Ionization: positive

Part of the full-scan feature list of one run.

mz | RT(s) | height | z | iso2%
496.484 | 955 | 3.0e1 | - | -
561.525 | 955 | 3.0e1 | - | -
707.516 | 955 | 1.3e1 | - | -
754.724 | 955 | 9.1e0 | - | -
678.694 | 956 | 3.4e1 | - | -
623.624 | 956 | 3.3e1 | - | -
553.555 | 956 | 3.2e1 | - | -
413.282 | 956 | 2.6e1 | - | -
100.962 | 956 | 1.3e1 | - | -
579.574 | 956 | 4.6e1 | - | -
510.509 | 956 | 3.7e1 | - | -
700.691 | 956 | 2.9e1 | - | -
549.524 | 956 | 2.9e1 | - | -
572.528 | 956 | 2.2e1 | - | -
649.641 | 957 | 3.1e1 | - | -
611.640 | 957 | 3.0e1 | - | -
484.488 | 957 | 2.9e1 | - | -
645.603 | 957 | 2.8e1 | - | -
708.727 | 957 | 2.8e1 | - | -
583.605 | 957 | 2.6e1 | - | -
492.459 | 957 | 2.0e1 | - | -
584.511 | 957 | 1.8e1 | - | -
545.504 | 957 | 1.3e1 | - | -
530.478 | 957 | 1.2e1 | - | -
631.600 | 957 | 4.2e1 | - | -
560.527 | 957 | 3.7e1 | - | -
534.513 | 957 | 3.5e1 | - | -
724.683 | 957 | 1.6e1 | - | -
730.739 | 957 | 1.3e1 | - | -
756.575 | 958 | 4.9e1 | 1 | -
586.535 | 958 | 3.0e1 | - | -
514.536 | 958 | 2.8e1 | - | -
714.491 | 958 | 2.7e1 | - | -
544.493 | 958 | 2.4e1 | - | -
713.658 | 958 | 1.8e1 | - | -
928.262 | 958 | 1.8e1 | - | -
115.969 | 958 | 1.7e1 | - | -
500.526 | 958 | 1.4e1 | - | -
567.574 | 958 | 4.7e1 | - | -
623.643 | 958 | 3.1e1 | - | -
675.662 | 958 | 2.9e1 | - | -
339.357 | 958 | 2.8e1 | - | -
555.588 | 958 | 2.4e1 | - | -
465.334 | 958 | 1.2e1 | - | -
243.891 | 959 | 3.8e1 | - | -
285.306 | 959 | 3.7e1 | - | -
706.717 | 959 | 2.6e1 | - | -
142.995 | 959 | 1.8e1 | - | -
111.522 | 959 | 5.1e1 | - | -
609.610 | 959 | 3.8e1 | - | -
654.705 | 959 | 1.4e1 | - | -
795.571 | 959 | 1.3e1 | - | -
602.565 | 960 | 4.7e1 | - | -
540.556 | 960 | 4.5e1 | - | -
637.653 | 960 | 4.2e1 | - | -
621.618 | 960 | 4.1e1 | - | -
498.509 | 960 | 2.7e1 | - | -
507.477 | 960 | 1.6e1 | - | -
674.661 | 960 | 4.4e1 | - | -
664.678 | 960 | 4.2e1 | - | -
587.535 | 960 | 2.7e1 | - | -
482.479 | 960 | 2.1e1 | - | -
245.888 | 960 | 2.1e1 | - | -
102.078 | 960 | 1.4e1 | - | -
473.342 | 960 | 1.2e1 | - | -
478.438 | 960 | 9.1e0 | - | -
635.632 | 961 | 4.7e1 | - | -
593.575 | 961 | 4.2e1 | - | -
633.626 | 961 | 3.5e1 | - | -
704.698 | 961 | 3.1e1 | - | -
570.610 | 961 | 2.1e1 | - | -
577.383 | 961 | 1.2e1 | - | -
734.771 | 961 | 1.1e1 | - | -
624.651 | 961 | 5.0e1 | 1 | -
607.607 | 961 | 3.9e1 | - | -
549.529 | 961 | 3.5e1 | - | -
482.464 | 961 | 2.6e1 | - | -
145.961 | 961 | 2.5e1 | - | -
639.679 | 961 | 2.3e1 | - | -
728.688 | 961 | 2.2e1 | - | -
630.593 | 962 | 4.6e1 | - | -
688.679 | 962 | 4.2e1 | - | -
700.664 | 962 | 2.7e1 | - | -
528.551 | 962 | 1.8e1 | - | -
105.956 | 962 | 1.7e1 | - | -
480.452 | 962 | 1.6e1 | - | -
744.734 | 962 | 1.2e1 | - | -
727.707 | 962 | 1.0e1 | - | -
649.651 | 962 | 4.1e1 | - | -
367.294 | 962 | 3.7e1 | - | -
525.526 | 962 | 2.6e1 | - | -
629.586 | 962 | 2.6e1 | - | -
684.654 | 962 | 2.5e1 | - | -
679.695 | 962 | 2.4e1 | - | -
293.288 | 962 | 2.2e1 | - | -
527.549 | 962 | 1.6e1 | - | -
519.476 | 962 | 1.4e1 | - | -
678.682 | 963 | 4.8e1 | - | -
595.603 | 963 | 4.2e1 | - | -
569.597 | 963 | 3.0e1 | - | -
170.101 | 963 | 1.7e1 | - | -
662.659 | 964 | 4.5e1 | 1 | -
690.697 | 964 | 4.4e1 | - | -
591.573 | 964 | 4.4e1 | - | -
625.650 | 964 | 2.8e1 | - | -
284.305 | 964 | 2.5e1 | - | -
186.988 | 964 | 2.1e1 | - | -
576.552 | 964 | 5.3e1 | - | -
546.507 | 964 | 3.2e1 | - | -
413.281 | 964 | 2.3e1 | - | -
627.568 | 964 | 2.2e1 | - | -
558.497 | 964 | 2.0e1 | - | -
483.468 | 964 | 1.6e1 | - | -
470.470 | 964 | 1.2e1 | - | -
593.584 | 965 | 5.2e1 | - | -
554.565 | 965 | 5.0e1 | - | -
650.670 | 965 | 4.9e1 | 1 | -
579.565 | 965 | 4.8e1 | - | -
602.576 | 965 | 4.5e1 | - | -
666.688 | 965 | 3.4e1 | - | -
663.468 | 965 | 2.1e1 | - | -
778.559 | 965 | 1.6e1 | - | -
733.555 | 965 | 1.5e1 | - | -
746.748 | 965 | 1.4e1 | - | -
644.623 | 965 | 3.5e1 | - | -
563.528 | 965 | 3.3e1 | - | -
692.708 | 965 | 3.2e1 | - | -
141.987 | 965 | 3.2e1 | - | -
661.629 | 965 | 2.7e1 | - | -
674.443 | 965 | 2.1e1 | - | -
482.484 | 965 | 2.0e1 | - | -
685.642 | 965 | 2.0e1 | - | -
524.521 | 966 | 5.2e1 | - | -
660.645 | 966 | 4.6e1 | - | -
600.552 | 966 | 4.5e1 | 1 | -
532.495 | 966 | 2.8e1 | - | -
687.675 | 966 | 2.0e1 | - | -
535.512 | 966 | 2.0e1 | - | -
570.476 | 966 | 1.9e1 | - | -
731.514 | 966 | 1.7e1 | - | -
136.026 | 966 | 1.5e1 | - | -
327.257 | 966 | 1.5e1 | - | -
928.269 | 966 | 9.6e0 | - | -
637.640 | 966 | 3.9e1 | - | -
757.571 | 966 | 3.5e1 | - | -
575.528 | 966 | 3.0e1 | - | -
686.677 | 966 | 2.7e1 | - | -
704.686 | 966 | 2.5e1 | - | -
584.621 | 966 | 2.5e1 | - | -
804.569 | 966 | 2.0e1 | - | -
142.997 | 966 | 1.6e1 | - | -
790.620 | 966 | 1.1e1 | - | -
664.669 | 967 | 4.7e1 | - | -
565.562 | 967 | 4.6e1 | - | -
643.592 | 967 | 3.5e1 | - | -
756.743 | 967 | 1.5e1 | - | -
574.539 | 967 | 4.2e1 | - | -
607.598 | 967 | 4.1e1 | - | -
609.618 | 967 | 3.5e1 | - | -
700.663 | 967 | 3.0e1 | - | -
492.452 | 967 | 1.4e1 | - | -
391.293 | 967 | 1.4e1 | - | -
630.607 | 968 | 5.2e1 | - | -
510.506 | 968 | 3.6e1 | - | -
600.537 | 968 | 3.1e1 | - | -
223.996 | 968 | 2.7e1 | - | -
690.475 | 968 | 2.4e1 | - | -
429.308 | 968 | 2.3e1 | - | -
565.554 | 968 | 4.6e1 | - | -
757.561 | 968 | 3.8e1 | - | -
561.515 | 968 | 2.8e1 | - | -
384.357 | 968 | 2.5e1 | - | -
613.534 | 968 | 2.3e1 | - | -
927.258 | 968 | 2.0e1 | - | -
217.113 | 968 | 1.9e1 | - | -
457.348 | 968 | 1.8e1 | - | -
647.631 | 969 | 3.6e1 | - | -
642.610 | 969 | 3.5e1 | - | -
496.487 | 969 | 3.0e1 | - | -
629.588 | 969 | 2.9e1 | - | -
673.631 | 969 | 2.6e1 | - | -
112.091 | 969 | 2.6e1 | - | -
113.018 | 969 | 2.0e1 | - | -
778.536 | 969 | 1.9e1 | - | -
443.341 | 969 | 1.9e1 | - | -
660.491 | 969 | 1.1e1 | - | -
658.633 | 969 | 4.0e1 | - | -
508.494 | 969 | 2.4e1 | - | -
533.380 | 969 | 1.5e1 | - | -
616.583 | 970 | 4.9e1 | - | -
401.295 | 970 | 3.1e1 | - | -
571.477 | 970 | 2.4e1 | - | -
697.654 | 970 | 1.7e1 | - | -
711.650 | 970 | 1.5e1 | - | -
149.028 | 970 | 1.4e1 | - | -
526.425 | 970 | 1.2e1 | - | -
603.567 | 970 | 4.0e1 | - | -
146.988 | 970 | 3.9e1 | - | -
577.559 | 970 | 3.8e1 | - | -
103.959 | 970 | 2.9e1 | - | -
534.511 | 970 | 2.8e1 | - | -
520.490 | 970 | 2.7e1 | - | -
596.621 | 971 | 4.6e1 | - | -
548.517 | 971 | 4.3e1 | - | -
688.679 | 971 | 4.0e1 | - | -
512.525 | 971 | 3.3e1 | - | -
692.714 | 971 | 3.2e1 | - | -
714.471 | 971 | 2.2e1 | - | -
658.532 | 971 | 1.9e1 | - | -
619.454 | 971 | 1.7e1 | - | -
571.604 | 971 | 1.3e1 | - | -
548.526 | 971 | 4.5e1 | - | -
586.535 | 971 | 3.1e1 | - | -
547.508 | 971 | 3.0e1 | - | -
445.321 | 971 | 2.5e1 | - | -
523.507 | 971 | 2.4e1 | - | -
627.571 | 971 | 2.1e1 | - | -
730.497 | 971 | 1.8e1 | - | -
524.527 | 972 | 5.2e1 | - | -
702.704 | 972 | 2.5e1 | - | -
527.544 | 972 | 2.0e1 | - | -
514.542 | 972 | 1.9e1 | - | -
477.409 | 972 | 1.6e1 | - | -
630.596 | 972 | 4.1e1 | - | -
413.285 | 972 | 2.8e1 | - | -
783.589 | 972 | 2.5e1 | - | -
528.546 | 972 | 2.1e1 | - | -
634.642 | 973 | 5.1e1 | - | -
551.545 | 973 | 3.1e1 | - | -
589.546 | 973 | 3.0e1 | - | -
401.303 | 973 | 2.4e1 | - | -
541.560 | 973 | 2.2e1 | - | -
559.499 | 973 | 1.9e1 | - | -
473.344 | 973 | 1.8e1 | - | -
129.991 | 973 | 1.1e1 | - | -
147.940 | 973 | 1.1e1 | - | -
610.629 | 973 | 5.2e1 | - | -
662.661 | 973 | 5.1e1 | - | -
629.581 | 973 | 3.2e1 | - | -
751.520 | 973 | 1.7e1 | - | -
261.139 | 973 | 1.5e1 | - | -
410.363 | 973 | 9.1e0 | - | -
560.516 | 974 | 3.5e1 | - | -
659.627 | 974 | 3.2e1 | - | -
399.315 | 974 | 1.9e1 | - | -
407.331 | 974 | 1.9e1 | - | -
136.028 | 974 | 1.7e1 | - | -
145.957 | 974 | 1.5e1 | - | -
543.570 | 974 | 1.1e1 | - | -
577.549 | 974 | 4.0e1 | - | -
603.575 | 974 | 3.9e1 | - | -
643.597 | 974 | 3.5e1 | - | -
601.545 | 974 | 3.5e1 | - | -
653.582 | 974 | 2.5e1 | - | -
714.692 | 974 | 2.5e1 | - | -
141.984 | 974 | 2.2e1 | - | -
488.391 | 974 | 9.6e0 | - | -
596.616 | 975 | 5.1e1 | - | -
536.525 | 975 | 5.0e1 | - | -
661.652 | 975 | 4.0e1 | - | -
666.689 | 975 | 3.7e1 | - | -
782.579 | 975 | 3.4e1 | - | -
496.485 | 975 | 3.0e1 | - | -
694.716 | 975 | 2.9e1 | - | -
313.241 | 975 | 2.6e1 | - | -
495.466 | 975 | 2.0e1 | - | -
645.608 | 975 | 4.4e1 | - | -
676.682 | 975 | 4.4e1 | - | -
567.572 | 975 | 3.7e1 | - | -
553.550 | 975 | 3.7e1 | - | -
569.589 | 975 | 3.5e1 | - | -
628.581 | 975 | 3.3e1 | - | -
757.570 | 975 | 3.2e1 | - | -
243.888 | 975 | 2.3e1 | - | -
103.962 | 975 | 2.2e1 | - | -
506.469 | 975 | 1.9e1 | - | -
142.993 | 975 | 1.6e1 | - | -
638.665 | 976 | 4.8e1 | - | -
574.545 | 976 | 3.4e1 | - | -
385.310 | 976 | 3.2e1 | - | -
658.626 | 976 | 4.5e1 | - | -
644.616 | 976 | 4.2e1 | - | -
704.696 | 976 | 3.6e1 | - | -
673.647 | 976 | 2.4e1 | - | -
170.102 | 976 | 1.5e1 | - | -
549.524 | 977 | 3.3e1 | - | -
577.559 | 977 | 3.1e1 | - | -
339.354 | 977 | 2.2e1 | - | -
341.270 | 977 | 2.1e1 | - | -
758.764 | 977 | 1.9e1 | - | -
750.528 | 977 | 1.4e1 | - | -
124.089 | 977 | 1.4e1 | - | -
650.664 | 977 | 5.2e1 | - | -
526.539 | 977 | 4.1e1 | - | -
357.271 | 977 | 3.6e1 | - | -
534.511 | 977 | 3.5e1 | - | -
586.539 | 977 | 3.3e1 | - | -
684.638 | 977 | 3.1e1 | - | -
556.578 | 977 | 2.2e1 | - | -
627.546 | 977 | 2.1e1 | - | -
147.942 | 977 | 1.3e1 | - | -
623.628 | 978 | 4.3e1 | - | -
399.309 | 978 | 3.0e1 | - | -
629.576 | 978 | 2.8e1 | - | -
612.552 | 978 | 2.4e1 | - | -
533.485 | 978 | 2.2e1 | - | -
579.564 | 978 | 4.9e1 | - | -
605.589 | 978 | 4.6e1 | - | -
630.603 | 978 | 4.4e1 | - | -
617.584 | 978 | 3.9e1 | - | -
143.963 | 978 | 3.2e1 | - | -
140.998 | 978 | 2.6e1 | - | -
112.089 | 978 | 2.1e1 | - | -
707.498 | 978 | 1.9e1 | - | -
452.410 | 978 | 1.1e1 | - | -
660.651 | 979 | 4.1e1 | - | -
696.661 | 979 | 2.8e1 | - | -
572.530 | 979 | 2.5e1 | - | -
542.568 | 979 | 2.4e1 | - | -
626.570 | 979 | 2.3e1 | - | -
440.356 | 979 | 1.9e1 | - | -
486.505 | 979 | 1.9e1 | - | -
708.511 | 979 | 1.7e1 | - | -
577.397 | 979 | 1.6e1 | - | -
493.460 | 979 | 1.4e1 | - | -
512.415 | 979 | 1.4e1 | - | -
527.539 | 979 | 1.4e1 | - | -
500.522 | 979 | 1.3e1 | - | -
579.574 | 979 | 4.9e1 | - | -
595.596 | 979 | 4.4e1 | - | -
619.591 | 979 | 4.4e1 | - | -
540.550 | 979 | 4.3e1 | - | -
571.494 | 979 | 2.5e1 | - | -
728.708 | 979 | 2.4e1 | - | -
584.509 | 979 | 1.9e1 | - | -
539.542 | 980 | 3.6e1 | - | -
690.688 | 980 | 3.1e1 | - | -
657.605 | 980 | 3.1e1 | - | -
484.391 | 980 | 2.3e1 | - | -
217.112 | 980 | 2.1e1 | - | -
555.479 | 980 | 1.8e1 | - | -
112.520 | 980 | 1.5e1 | - | -
129.993 | 980 | 1.3e1 | - | -
477.419 | 980 | 1.1e1 | - | -
113.016 | 980 | 1.1e1 | - | -
609.615 | 980 | 4.4e1 | - | -
635.627 | 980 | 4.0e1 | - | -
663.651 | 980 | 3.6e1 | - | -
519.468 | 980 | 2.1e1 | - | -
145.961 | 980 | 1.8e1 | - | -
457.343 | 980 | 1.2e1 | - | -
783.573 | 980 | 1.2e1 | - | -
652.666 | 981 | 4.6e1 | - | -
512.525 | 981 | 3.5e1 | - | -
558.506 | 981 | 2.3e1 | - | -
484.499 | 981 | 1.7e1 | - | -
612.666 | 981 | 1.5e1 | - | -
327.248 | 981 | 1.4e1 | - | -
616.590 | 981 | 5.2e1 | - | -
536.518 | 981 | 3.7e1 | - | -
647.630 | 981 | 3.5e1 | - | -
401.295 | 981 | 3.4e1 | - | -
670.608 | 981 | 2.7e1 | - | -
601.560 | 981 | 2.4e1 | - | -
724.684 | 981 | 2.4e1 | - | -
186.988 | 981 | 1.4e1 | - | -
648.634 | 982 | 4.8e1 | - | -
562.537 | 982 | 4.7e1 | - | -
607.603 | 982 | 4.3e1 | - | -
561.515 | 982 | 3.4e1 | - | -
565.544 | 982 | 3.2e1 | - | -
698.649 | 982 | 2.6e1 | - | -
692.694 | 982 | 3.6e1 | - | -
684.634 | 982 | 3.2e1 | - | -
600.547 | 982 | 3.2e1 | - | -
415.306 | 982 | 1.8e1 | - | -
485.378 | 982 | 1.8e1 | - | -
170.104 | 982 | 1.5e1 | - | -
621.619 | 983 | 4.9e1 | - | -
602.565 | 983 | 4.6e1 | - | -
522.506 | 983 | 4.1e1 | - | -
577.549 | 983 | 3.7e1 | - | -
663.471 | 983 | 2.9e1 | - | -
584.624 | 983 | 2.3e1 | - | -
876.672 | 983 | 1.1e1 | - | -
610.633 | 983 | 5.1e1 | - | -
660.637 | 983 | 4.8e1 | - | -
525.521 | 983 | 2.6e1 | - | -
532.490 | 983 | 2.1e1 | - | -
339.351 | 983 | 2.0e1 | - | -
669.635 | 983 | 2.0e1 | - | -
927.245 | 983 | 1.8e1 | - | -
638.643 | 984 | 4.9e1 | - | -
624.650 | 984 | 4.4e1 | 1 | -
644.614 | 984 | 4.1e1 | - | -
704.717 | 984 | 3.6e1 | - | -
688.682 | 984 | 3.4e1 | - | -
574.530 | 984 | 3.1e1 | - | -
559.507 | 984 | 2.3e1 | - | -
113.020 | 984 | 1.5e1 | - | -
